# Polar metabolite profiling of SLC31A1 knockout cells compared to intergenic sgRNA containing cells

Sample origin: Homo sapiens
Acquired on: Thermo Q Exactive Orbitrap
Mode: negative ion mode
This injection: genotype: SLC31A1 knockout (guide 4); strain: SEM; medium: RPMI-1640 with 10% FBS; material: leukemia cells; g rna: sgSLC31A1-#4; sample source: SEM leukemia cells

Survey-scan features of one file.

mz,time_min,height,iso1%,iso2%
250.057,10.44,9.2e5,-,-
113.024,10.44,6.0e5,-,-
193.014,10.44,5.9e5,-,-
154.947,10.44,1.8e5,-,-
341.073,10.46,8.0e5,-,-
199.991,10.46,6.4e5,-,-
166.015,10.46,2.9e5,-,-
266.060,10.46,1.8e5,-,-
173.009,10.48,1.8e6,-,-
189.041,10.48,7.0e5,-,-
197.978,10.48,6.0e5,-,-
111.009,10.48,5.3e5,-,-
131.035,10.48,3.5e5,-,-
444.059,10.48,2.2e5,-,-
602.987,10.50,2.8e5,-,-
380.064,10.50,2.2e5,-,-
277.020,10.50,1.8e5,-,-
118.998,10.52,4.3e5,-,-
243.015,10.52,3.9e5,-,-
385.061,10.52,2.0e5,-,-
407.028,10.54,4.1e5,-,-
497.059,10.54,3.7e5,-,-
153.990,10.54,2.6e5,-,-
481.064,10.54,2.3e5,-,-
247.031,10.54,2.1e5,-,-
215.067,10.54,2.0e5,-,-
177.041,10.55,1.7e6,-,-
260.041,10.55,7.7e5,14,-
282.083,10.55,6.6e5,-,-
393.048,10.55,2.3e5,-,-
149.028,10.55,2.2e5,-,-
197.911,10.55,2.0e5,-,-
384.057,10.57,1.0e6,-,-
381.048,10.57,4.9e5,-,-
163.031,10.57,2.9e5,-,-
207.023,10.57,2.2e5,-,-
437.019,10.59,1.8e6,16,-
118.998,10.59,6.3e5,-,-
647.006,10.59,3.7e5,-,-
266.998,10.59,3.1e5,-,-
